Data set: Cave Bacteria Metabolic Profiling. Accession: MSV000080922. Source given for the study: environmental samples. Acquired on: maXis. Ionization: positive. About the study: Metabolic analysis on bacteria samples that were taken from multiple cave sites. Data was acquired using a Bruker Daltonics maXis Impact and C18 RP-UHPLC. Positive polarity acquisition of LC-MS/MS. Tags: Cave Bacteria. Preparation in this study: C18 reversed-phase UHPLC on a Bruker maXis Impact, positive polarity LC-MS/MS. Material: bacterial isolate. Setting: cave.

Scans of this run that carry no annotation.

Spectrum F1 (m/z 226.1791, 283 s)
84.082=11 | 91.058=12 | 123.063=10 | 137.991=15
140.049=28 | 141.046=11 | 156.092=10 | 162.081=12
167.059=100 | 168.063=11 | 179.060=12 | 185.071=77
197.071=12 | 213.071=19

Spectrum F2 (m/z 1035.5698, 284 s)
227.100=14 | 229.156=11 | 245.112=100 | 246.116=12
342.182=11 | 344.180=27 | 455.263=19 | 583.322=38
584.324=13 | 638.345=21 | 827.428=25 | 828.426=17
848.453=12 | 1032.601=30

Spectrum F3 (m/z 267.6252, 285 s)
84.082=17 | 93.042=12 | 110.072=48 | 120.081=12
140.048=25 | 167.059=91 | 167.089=12 | 168.064=17
169.075=10 | 182.078=10 | 185.069=100 | 195.056=17
212.076=10 | 262.133=14

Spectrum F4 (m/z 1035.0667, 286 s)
229.152=22 | 230.111=13 | 245.113=100 | 246.115=19
344.182=24 | 409.243=12 | 455.264=17 | 555.324=14
583.320=52 | 584.325=17 | 638.351=36 | 827.421=28
828.435=18 | 1032.599=23

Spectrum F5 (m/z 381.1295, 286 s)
84.083=15 | 110.074=12 | 129.102=18 | 183.144=9
192.136=18 | 207.070=8 | 210.086=9 | 211.138=10
240.144=8 | 275.113=16 | 294.171=15 | 299.146=10
325.126=10 | 381.131=100

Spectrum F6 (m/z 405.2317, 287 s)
130.064=16 | 147.077=8 | 158.059=12 | 195.149=9
211.180=15 | 214.120=100 | 215.123=10 | 223.143=37
227.101=8 | 229.133=17 | 232.129=8 | 243.149=15
324.207=17 | 342.216=12

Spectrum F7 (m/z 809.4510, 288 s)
147.076=8 | 229.154=6 | 244.129=100 | 245.131=15
293.185=14 | 324.206=14 | 352.199=16 | 419.264=6
440.246=12 | 520.331=9 | 548.320=34 | 549.325=13
791.442=37 | 792.444=16

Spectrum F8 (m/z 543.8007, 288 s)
110.071=28 | 116.072=56 | 127.089=29 | 155.080=34
183.148=66 | 217.132=33 | 229.153=100 | 233.138=54
245.128=36 | 252.077=96 | 268.108=67 | 278.091=34
312.153=37 | 386.182=35

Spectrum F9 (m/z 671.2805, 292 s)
120.080=17 | 183.147=31 | 229.155=38 | 230.113=17
250.091=17 | 252.074=100 | 253.077=24 | 268.110=26
278.092=87 | 279.092=30 | 280.140=20 | 296.102=72
297.108=31 | 425.126=54

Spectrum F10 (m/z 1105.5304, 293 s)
183.149=6 | 199.104=9 | 229.153=10 | 244.128=8
245.113=11 | 326.209=7 | 344.179=14 | 638.351=6
926.500=6 | 990.543=7 | 1085.565=6 | 1102.529=6
1103.598=13 | 1105.532=100

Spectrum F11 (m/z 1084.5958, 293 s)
227.100=23 | 252.129=12 | 308.193=15 | 337.222=19
342.181=12 | 344.179=100 | 345.186=14 | 409.242=13
583.321=44 | 584.320=15 | 639.355=14 | 926.495=39
927.497=12 | 1032.605=18

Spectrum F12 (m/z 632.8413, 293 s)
120.080=55 | 199.107=74 | 227.103=79 | 229.115=78
229.150=43 | 310.191=45 | 314.182=40 | 338.183=60
339.185=50 | 342.176=100 | 344.178=82 | 427.269=51
455.265=40 | 583.324=73

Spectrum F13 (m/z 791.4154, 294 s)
183.150=41 | 184.155=12 | 211.143=18 | 229.154=100
230.158=12 | 244.130=16 | 325.139=71 | 353.132=78
354.135=25 | 439.290=21 | 450.189=13 | 563.273=31
789.377=12 | 791.412=18

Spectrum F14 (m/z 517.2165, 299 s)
129.101=6 | 187.059=11 | 229.110=8 | 231.121=6
257.104=17 | 258.103=7 | 261.076=21 | 275.112=18
289.070=7 | 307.083=11 | 374.160=100 | 375.163=32
376.167=6 | 402.156=7

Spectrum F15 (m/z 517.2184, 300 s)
110.070=12 | 146.033=9 | 187.060=15 | 231.119=6
257.104=22 | 261.080=15 | 275.113=13 | 279.082=5
289.074=6 | 307.079=13 | 374.160=100 | 375.164=31
376.162=7 | 402.152=7

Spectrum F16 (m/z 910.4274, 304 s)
201.921=10 | 229.155=22 | 230.112=14 | 244.129=22
272.122=9 | 288.193=10 | 326.207=10 | 355.181=13
405.205=11 | 455.225=10 | 469.234=9 | 698.840=9
798.329=20 | 910.433=100

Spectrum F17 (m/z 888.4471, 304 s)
211.142=14 | 229.153=77 | 230.110=21 | 230.162=17
244.126=15 | 263.142=16 | 270.150=18 | 286.171=13
326.211=30 | 344.185=22 | 359.160=18 | 383.227=100
384.227=19 | 478.250=13

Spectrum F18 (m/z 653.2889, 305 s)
183.149=12 | 217.118=45 | 229.152=13 | 230.155=7
244.130=14 | 281.127=8 | 296.101=34 | 297.104=9
298.152=7 | 324.096=100 | 325.099=17 | 326.207=13
342.179=10 | 437.178=18

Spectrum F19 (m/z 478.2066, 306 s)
105.033=100 | 106.037=12 | 116.070=22 | 146.038=9
212.129=22 | 231.123=64 | 239.090=10 | 250.060=14
259.118=13 | 267.087=31 | 268.071=27 | 335.149=75
336.151=19 | 478.206=41

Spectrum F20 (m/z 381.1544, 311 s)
96.082=6 | 105.033=100 | 106.036=12 | 130.085=4
146.033=10 | 163.066=7 | 185.070=5 | 186.100=6
214.097=5 | 231.122=24 | 232.126=5 | 267.087=4
280.141=11 | 381.154=27

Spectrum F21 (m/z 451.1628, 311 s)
129.101=23 | 165.032=60 | 175.015=67 | 183.148=23
229.147=39 | 275.068=24 | 331.129=100 | 332.137=33
337.026=25 | 377.090=45 | 378.098=23 | 387.201=38
393.077=33 | 433.147=22

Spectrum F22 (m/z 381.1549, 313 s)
105.033=100 | 130.064=11 | 146.032=13 | 163.067=19
170.065=13 | 174.067=11 | 185.077=13 | 209.128=12
231.125=44 | 252.072=12 | 267.085=14 | 280.136=12
285.114=18 | 381.156=18

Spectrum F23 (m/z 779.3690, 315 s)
115.088=4 | 226.119=12 | 229.154=4 | 280.143=73
281.145=7 | 308.138=100 | 309.140=26 | 355.159=12
472.237=15 | 473.235=6

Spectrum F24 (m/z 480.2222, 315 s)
84.080=10 | 86.101=11 | 105.033=9 | 167.060=8
185.073=10 | 195.063=10 | 213.064=16 | 214.073=8
238.096=31 | 239.092=10 | 248.118=10 | 266.090=30
266.128=100 | 267.133=30

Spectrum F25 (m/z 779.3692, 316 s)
226.118=15 | 280.143=65 | 281.147=11 | 308.138=100
309.142=19 | 355.160=6 | 455.214=3 | 472.237=15
473.241=5

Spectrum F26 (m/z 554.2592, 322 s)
185.068=14 | 195.055=6 | 201.117=6 | 211.118=6
212.080=17 | 213.067=13 | 280.143=6 | 296.102=100
297.101=32 | 298.164=8 | 324.097=77 | 325.098=19
338.235=11 | 437.183=7

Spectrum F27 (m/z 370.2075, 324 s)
110.072=41 | 167.060=38 | 185.070=74 | 188.044=36
213.065=52 | 221.110=34 | 229.060=36 | 236.080=67
237.083=32 | 273.133=93 | 278.127=100 | 306.122=72
324.132=70 | 352.127=30

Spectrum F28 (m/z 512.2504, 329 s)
110.071=8 | 129.101=13 | 167.059=12 | 185.069=10
195.056=9 | 212.080=15 | 213.063=9 | 229.163=11
266.125=8 | 280.144=100 | 281.149=27 | 283.128=11
308.137=27 | 309.133=9

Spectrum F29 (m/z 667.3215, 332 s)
167.057=4 | 169.132=3 | 185.069=5 | 195.056=3
213.068=3 | 229.155=5 | 264.113=78 | 265.116=15
266.121=3 | 292.108=100 | 293.110=17 | 294.109=3
622.029=11

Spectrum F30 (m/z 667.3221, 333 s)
167.059=4 | 185.071=4 | 195.056=4 | 213.064=4
264.112=100 | 265.115=15 | 292.107=94 | 293.111=16
294.114=4 | 622.026=4

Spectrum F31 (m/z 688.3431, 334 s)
116.070=11 | 183.149=74 | 184.151=14 | 211.143=65
212.147=9 | 229.155=10 | 250.062=11 | 268.070=26
326.205=25 | 335.149=100 | 336.154=22 | 363.144=66
364.147=16 | 460.195=17

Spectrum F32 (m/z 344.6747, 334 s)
105.033=22 | 110.073=8 | 116.070=17 | 129.106=7
167.060=10 | 222.068=8 | 240.228=7 | 250.061=30
250.094=10 | 267.085=15 | 268.069=51 | 293.094=9
335.148=100 | 336.158=12

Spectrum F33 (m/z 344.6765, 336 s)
83.063=13 | 110.072=17 | 116.069=34 | 129.103=14
147.108=16 | 167.120=13 | 195.083=13 | 240.133=13
250.062=25 | 267.084=24 | 268.071=100 | 269.078=30
335.149=98 | 336.152=29

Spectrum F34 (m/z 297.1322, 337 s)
103.054=20 | 105.069=15 | 106.075=9 | 133.065=100
134.069=28 | 138.080=9 | 140.999=21 | 145.101=11
151.074=13 | 152.146=11 | 156.104=9 | 175.058=9
207.029=8 | 282.282=9

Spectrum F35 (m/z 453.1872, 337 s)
48.943=10 | 84.963=11 | 110.067=16 | 120.082=9
211.142=11 | 221.106=10 | 273.179=11 | 282.141=11
319.116=11 | 341.290=10 | 343.252=10 | 413.151=10
451.344=10 | 453.185=100

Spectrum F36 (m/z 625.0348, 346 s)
393.970=5 | 415.971=3 | 455.986=3 | 475.991=5
477.988=7 | 540.006=16 | 541.004=4 | 558.015=6
622.028=100 | 623.031=36

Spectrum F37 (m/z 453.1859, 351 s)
86.101=5 | 95.052=6 | 120.080=6 | 130.087=5
133.067=7 | 148.067=5 | 169.081=5 | 185.072=12
197.087=6 | 296.126=5 | 301.097=5 | 314.128=17
364.255=6 | 453.186=100

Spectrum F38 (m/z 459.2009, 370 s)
115.089=15 | 124.089=13 | 131.055=16 | 136.055=13
168.067=13 | 179.120=13 | 211.139=21 | 213.069=13
230.101=14 | 240.024=13 | 245.129=13 | 255.052=16
266.127=100 | 294.127=13

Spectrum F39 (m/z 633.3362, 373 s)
167.058=5 | 183.150=12 | 185.071=4 | 211.146=7
213.073=7 | 229.152=11 | 280.143=100 | 281.147=20
299.977=4 | 308.137=51 | 308.183=4 | 309.139=17
310.147=7 | 437.185=7

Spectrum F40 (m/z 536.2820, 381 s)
77.042=11 | 84.046=17 | 117.068=15 | 136.068=13
185.066=14 | 212.116=11 | 213.021=11 | 213.067=17
229.156=17 | 280.144=100 | 281.146=21 | 282.146=14
308.135=17 | 333.208=12

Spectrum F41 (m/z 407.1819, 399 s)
83.050=14 | 83.085=12 | 103.955=12 | 110.101=12
127.015=12 | 132.083=11 | 153.143=12 | 232.071=13
246.098=12 | 250.067=12 | 257.219=16 | 305.135=15
366.691=13 | 407.182=100

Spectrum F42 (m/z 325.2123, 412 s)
104.066=12 | 110.107=11 | 116.070=14 | 123.123=12
148.113=12 | 183.147=20 | 199.244=12 | 214.133=11
266.170=11 | 281.194=17 | 283.204=10 | 285.181=10
323.192=19 | 325.214=100

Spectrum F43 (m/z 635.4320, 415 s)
120.078=2 | 153.998=3 | 165.089=3 | 227.207=3
243.889=3 | 281.060=3 | 293.219=3 | 303.156=3
343.224=3 | 365.139=5 | 575.451=3 | 587.626=3
595.749=3 | 635.432=100

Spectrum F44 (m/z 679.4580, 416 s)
86.095=6 | 143.843=7 | 144.077=6 | 239.156=6
249.113=7 | 284.131=6 | 293.203=9 | 365.130=15
366.138=13 | 420.794=6 | 491.133=6 | 494.283=6
677.489=6 | 679.459=100

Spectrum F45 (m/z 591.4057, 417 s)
85.036=2 | 191.034=2 | 202.062=2 | 204.966=2
221.045=2 | 247.121=2 | 269.074=2 | 278.713=2
291.099=2 | 317.196=2 | 366.138=2 | 530.310=2
585.258=2 | 591.406=100

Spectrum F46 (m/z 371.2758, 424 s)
111.117=9 | 135.114=14 | 153.035=7 | 160.962=7
177.168=8 | 269.045=14 | 318.192=8 | 327.222=9
328.169=8 | 328.234=19 | 328.299=7 | 329.227=10
369.173=8 | 371.275=100

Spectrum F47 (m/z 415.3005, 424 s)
83.085=10 | 94.132=10 | 107.083=23 | 112.956=10
118.115=11 | 129.103=9 | 130.082=12 | 174.992=9
192.029=9 | 225.007=9 | 331.219=13 | 357.199=15
400.295=12 | 415.300=100

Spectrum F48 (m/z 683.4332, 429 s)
141.103=4 | 169.115=4 | 233.113=6 | 237.082=4
250.184=4 | 273.041=4 | 301.146=4 | 387.181=4
405.165=5 | 522.276=4 | 561.767=5 | 588.286=4
653.023=4 | 683.432=100

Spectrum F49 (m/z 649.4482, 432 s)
83.052=3 | 131.071=4 | 151.157=3 | 153.996=3
233.187=3 | 301.090=3 | 301.142=3 | 327.241=7
343.234=6 | 360.182=3 | 371.209=4 | 499.036=3
517.806=4 | 649.448=100

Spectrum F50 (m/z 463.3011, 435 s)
95.017=6 | 126.070=8 | 154.109=6 | 155.963=8
192.846=6 | 211.136=6 | 221.094=7 | 285.074=6
337.160=6 | 343.232=6 | 345.237=14 | 366.173=6
417.254=6 | 463.301=100

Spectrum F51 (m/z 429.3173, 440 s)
109.102=4 | 112.068=4 | 145.107=5 | 173.122=4
177.075=4 | 226.165=4 | 270.116=4 | 324.328=18
325.322=6 | 329.236=7 | 355.293=5 | 357.235=4
410.340=5 | 429.318=100

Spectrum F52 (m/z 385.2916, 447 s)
127.078=10 | 133.067=11 | 147.043=10 | 164.930=10
185.979=8 | 229.156=8 | 231.203=8 | 243.997=8
259.177=9 | 325.248=17 | 327.227=14 | 329.056=9
329.225=8 | 385.292=100

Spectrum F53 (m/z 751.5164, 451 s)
89.064=5 | 110.059=5 | 133.085=5 | 134.089=5
169.094=4 | 244.128=6 | 283.264=6 | 321.278=5
327.234=6 | 343.224=4 | 437.193=4 | 444.227=4
468.471=4 | 751.514=100

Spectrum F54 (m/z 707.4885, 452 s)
107.070=2 | 133.085=3 | 194.245=3 | 229.155=2
291.221=2 | 327.226=3 | 339.833=3 | 343.228=3
424.054=2 | 528.211=3 | 550.927=3 | 622.034=3
705.049=2 | 707.490=100

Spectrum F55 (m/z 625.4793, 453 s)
327.228=12 | 351.960=4 | 393.969=5 | 415.974=4
455.985=4 | 475.990=3 | 477.986=6 | 540.003=16
541.008=5 | 558.014=7 | 622.027=100 | 623.031=56

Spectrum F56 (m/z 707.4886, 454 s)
96.076=4 | 101.073=5 | 111.115=4 | 133.086=9
139.051=5 | 147.091=5 | 255.059=4 | 327.228=4
328.230=6 | 343.214=4 | 348.073=4 | 492.791=4
622.034=8 | 707.488=100

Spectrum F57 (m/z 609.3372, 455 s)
122.060=2 | 166.091=2 | 208.106=2 | 229.797=2
230.123=2 | 233.822=3 | 306.248=3 | 321.231=3
325.238=2 | 327.229=15 | 328.229=7 | 329.230=3
463.802=2 | 609.338=100

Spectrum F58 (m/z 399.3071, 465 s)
88.039=5 | 115.963=8 | 116.975=3 | 117.960=7
124.998=4 | 131.978=4 | 133.058=4 | 133.097=4
145.100=4 | 173.015=3 | 284.266=4 | 374.001=4
381.857=4 | 399.306=100

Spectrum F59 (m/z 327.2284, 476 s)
97.029=11 | 103.075=11 | 119.083=10 | 121.100=10
130.051=11 | 141.074=11 | 166.071=10 | 182.000=10
201.103=11 | 213.070=11 | 215.882=10 | 269.229=10
325.211=20 | 327.225=100

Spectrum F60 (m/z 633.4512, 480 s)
216.949=3 | 217.040=3 | 245.144=3 | 305.244=6
311.905=3 | 327.236=7 | 333.270=4 | 344.175=3
351.253=8 | 352.255=4 | 414.134=3 | 422.096=3
458.250=3 | 633.454=100

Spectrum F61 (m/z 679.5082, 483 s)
305.244=17 | 306.245=4 | 349.230=4 | 349.273=6
351.249=100 | 352.253=25 | 353.256=7 | 677.474=12

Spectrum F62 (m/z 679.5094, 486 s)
305.244=12 | 349.272=3 | 351.250=100 | 352.252=18
353.261=10

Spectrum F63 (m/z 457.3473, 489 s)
56.048=9 | 86.097=15 | 109.100=8 | 115.967=8
116.971=10 | 130.069=9 | 132.104=9 | 151.013=8
194.104=10 | 211.148=9 | 321.228=9 | 386.321=11
391.924=8 | 457.347=100

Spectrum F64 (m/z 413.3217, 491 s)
109.025=14 | 109.067=15 | 113.066=14 | 119.085=14
124.124=15 | 149.024=15 | 164.033=16 | 174.971=18
193.121=18 | 287.098=18 | 337.197=16 | 400.804=15
411.482=18 | 413.321=100

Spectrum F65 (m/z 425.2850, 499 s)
93.065=7 | 129.098=5 | 178.167=5 | 181.030=6
183.020=7 | 209.096=5 | 215.021=5 | 221.032=6
235.164=5 | 245.222=5 | 369.142=5 | 383.249=5
423.294=5 | 425.285=100

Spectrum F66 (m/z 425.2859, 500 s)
100.973=11 | 113.133=14 | 117.979=11 | 137.140=14
139.150=10 | 151.008=12 | 156.097=10 | 211.145=10
231.176=15 | 247.206=9 | 311.211=10 | 335.167=11
423.351=10 | 425.287=100

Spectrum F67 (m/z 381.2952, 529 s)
95.087=81 | 105.070=46 | 109.104=45 | 111.117=100
114.091=51 | 119.086=58 | 149.132=74 | 155.086=54
171.088=44 | 177.131=53 | 214.252=99 | 324.359=49
343.213=50 | 381.293=60

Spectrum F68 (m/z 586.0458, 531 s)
181.081=17 | 233.126=18 | 269.936=14 | 301.140=28
303.159=15 | 331.302=24 | 393.967=18 | 455.991=20
475.986=18 | 522.666=16 | 558.011=100 | 559.023=14
583.541=32 | 586.046=47

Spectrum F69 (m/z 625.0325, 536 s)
393.969=4 | 455.986=3 | 475.992=4 | 477.988=6
540.004=14 | 541.005=4 | 558.012=5 | 622.027=100
623.030=34

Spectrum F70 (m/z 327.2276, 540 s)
97.066=13 | 115.965=12 | 116.067=11 | 126.970=13
136.123=11 | 137.126=11 | 177.157=11 | 185.161=16
193.100=11 | 263.881=11 | 269.191=12 | 284.295=16
294.094=10 | 327.228=100

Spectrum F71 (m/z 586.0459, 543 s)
104.007=17 | 133.092=19 | 170.036=17 | 286.168=14
291.992=13 | 301.136=18 | 310.993=21 | 311.115=14
339.191=14 | 393.967=22 | 475.994=17 | 557.863=19
558.013=100 | 586.043=51

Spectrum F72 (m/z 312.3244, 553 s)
53.051=6 | 85.027=9 | 107.083=7 | 129.069=7
144.093=7 | 145.061=7 | 169.063=7 | 173.101=8
187.111=8 | 212.110=9 | 214.217=7 | 284.295=13
310.309=25 | 312.325=100

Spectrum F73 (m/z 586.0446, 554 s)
274.935=9 | 363.170=8 | 373.950=9 | 413.968=13
439.338=10 | 454.774=9 | 473.379=8 | 475.993=18
558.013=100 | 558.104=12 | 558.139=18 | 559.003=8
560.005=11 | 586.044=38

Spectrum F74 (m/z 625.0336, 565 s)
393.968=4 | 413.974=3 | 475.992=4 | 477.987=6
540.003=14 | 541.004=4 | 558.015=5 | 622.027=100
623.029=32

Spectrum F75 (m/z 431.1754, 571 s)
101.071=3 | 121.078=3 | 179.002=3 | 193.121=3
196.063=3 | 278.221=3 | 281.217=3 | 284.158=3
358.048=3 | 415.144=6 | 416.150=13 | 417.151=7
429.306=3 | 431.176=100

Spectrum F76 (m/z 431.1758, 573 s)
97.102=6 | 101.071=10 | 111.039=5 | 123.118=6
161.095=5 | 161.942=5 | 203.180=5 | 207.137=5
214.165=5 | 273.040=6 | 342.171=6 | 417.151=5
429.165=6 | 431.177=100

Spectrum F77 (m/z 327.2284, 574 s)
86.095=7 | 91.052=9 | 98.105=7 | 105.854=8
129.102=10 | 200.857=7 | 223.087=7 | 227.140=10
245.150=10 | 249.159=7 | 285.280=11 | 325.209=11
325.324=8 | 327.227=100

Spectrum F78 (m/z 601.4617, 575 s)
133.104=2 | 137.133=2 | 163.069=2 | 171.103=2
173.098=2 | 222.085=2 | 247.212=2 | 264.037=2
268.074=2 | 271.125=2 | 301.210=2 | 558.017=3
599.441=3 | 601.461=100

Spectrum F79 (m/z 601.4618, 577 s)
87.044=2 | 175.110=2 | 178.079=2 | 264.189=2
285.147=2 | 297.191=2 | 413.976=2 | 442.050=2
465.296=2 | 558.012=4 | 560.024=2 | 560.198=2
599.413=3 | 601.462=100

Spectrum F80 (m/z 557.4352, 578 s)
109.100=1 | 121.043=1 | 246.128=1 | 251.190=1
262.289=1 | 327.208=1 | 331.243=1 | 360.202=1
365.203=1 | 472.368=1 | 481.470=1 | 498.862=1
530.492=1 | 557.435=100

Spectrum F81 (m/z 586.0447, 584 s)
101.093=10 | 195.110=10 | 201.055=10 | 209.965=10
336.941=12 | 371.968=13 | 393.966=27 | 414.960=11
455.987=10 | 475.985=26 | 558.012=100 | 559.020=22
560.013=12 | 586.044=62

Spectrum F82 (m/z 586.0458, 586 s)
115.076=10 | 168.980=9 | 181.948=10 | 203.994=9
287.953=10 | 331.951=19 | 339.250=11 | 381.324=10
413.973=26 | 455.978=17 | 475.994=27 | 558.013=100
559.010=19 | 586.046=39

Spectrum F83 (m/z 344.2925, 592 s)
109.104=11 | 124.086=11 | 161.128=16 | 171.077=13
244.174=10 | 245.170=12 | 287.249=11 | 325.215=15
327.042=12 | 328.262=20 | 329.264=11 | 330.271=19
338.852=14 | 344.294=100

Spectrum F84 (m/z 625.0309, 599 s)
393.970=3 | 455.986=3 | 475.992=3 | 477.987=6
540.004=14 | 541.006=3 | 558.013=4 | 622.027=100
623.029=33

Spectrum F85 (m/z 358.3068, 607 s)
81.066=11 | 119.083=22 | 136.020=11 | 140.117=10
174.091=10 | 177.128=9 | 187.146=11 | 205.148=9
243.116=9 | 255.182=11 | 318.142=9 | 342.274=15
343.285=9 | 358.309=100

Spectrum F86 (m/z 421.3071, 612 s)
95.089=3 | 125.053=3 | 135.083=2 | 146.979=3
150.032=3 | 213.043=3 | 231.142=3 | 309.182=18
310.188=3 | 365.246=33 | 366.247=8 | 366.408=3
367.243=6 | 421.306=100

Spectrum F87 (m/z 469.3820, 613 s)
112.034=6 | 121.101=6 | 124.088=7 | 155.087=6
157.101=6 | 170.997=6 | 180.986=8 | 233.129=7
283.163=7 | 347.964=6 | 421.250=6 | 449.803=6
467.535=7 | 469.385=100

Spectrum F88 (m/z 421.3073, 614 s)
95.082=3 | 125.989=3 | 149.019=4 | 191.129=3
203.044=4 | 253.926=4 | 263.788=3 | 309.185=12
312.250=3 | 329.878=3 | 365.249=25 | 366.249=8
367.254=5 | 421.307=100

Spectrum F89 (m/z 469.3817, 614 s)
109.095=5 | 113.074=6 | 114.091=6 | 125.049=5
138.915=6 | 151.994=6 | 181.881=6 | 190.901=5
201.001=5 | 343.205=5 | 426.796=7 | 466.544=6
467.535=7 | 469.383=100

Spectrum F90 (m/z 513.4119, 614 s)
84.086=7 | 111.114=6 | 132.911=6 | 170.885=7
173.140=6 | 234.138=6 | 256.263=7 | 283.274=6
324.205=6 | 354.817=8 | 383.096=6 | 426.784=8
469.343=6 | 513.408=100

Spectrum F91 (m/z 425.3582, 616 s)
95.099=21 | 109.069=14 | 121.101=15 | 155.092=14
163.074=12 | 175.979=12 | 181.949=13 | 185.110=12
191.036=12 | 282.141=12 | 318.784=13 | 335.195=13
423.313=13 | 425.356=100
